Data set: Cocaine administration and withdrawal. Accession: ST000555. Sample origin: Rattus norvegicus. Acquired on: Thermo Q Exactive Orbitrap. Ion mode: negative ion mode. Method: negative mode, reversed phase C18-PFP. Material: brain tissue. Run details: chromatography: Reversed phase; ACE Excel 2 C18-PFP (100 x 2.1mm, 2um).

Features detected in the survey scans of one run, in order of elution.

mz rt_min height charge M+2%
233.0 0.55 7.5e4 1 7
147.0 0.59 2.2e5 1 -
117.0 0.59 2.0e5 1 -
259.0 0.59 1.9e5 1 10
356.9 0.59 1.4e5 1 -
343.0 0.59 8.7e4 1 5
454.7 0.59 6.6e4 - -
129.0 0.59 4.7e4 - -
195.0 0.59 8.0e5 - -
96.9 0.59 7.5e5 1 4
171.0 0.59 5.6e5 1 2
145.0 0.59 5.4e5 - -
268.9 0.59 4.5e5 1 2
292.9 0.59 3.1e5 - -
366.7 0.59 2.7e5 1 -
101.0 0.59 2.4e5 - -
397.9 0.59 1.6e5 1 -
390.7 0.59 1.1e5 - -
174.1 0.59 8.1e4 - -
471.9 0.59 7.6e4 - -
495.7 0.59 7.2e4 - -
430.9 0.59 6.4e4 - -
464.6 0.59 5.7e4 - -
440.8 0.59 5.6e4 - -
243.0 0.59 5.1e4 - -
176.9 0.59 4.9e4 - -
300.1 0.60 2.4e5 1 -
605.6 0.60 4.3e4 1 -
238.0 0.61 1.9e5 1 4
518.9 0.61 9.2e4 - -
715.7 0.61 4.9e4 - -
617.9 0.61 4.7e4 - -
140.0 0.61 5.7e5 1 -
258.0 0.61 1.6e5 - -
281.1 0.61 1.1e5 - -
561.9 0.61 1.0e5 1 -
102.1 0.61 1.0e5 - -
157.0 0.61 9.8e4 1 -
420.9 0.61 8.4e4 - -
280.0 0.61 7.9e4 - -
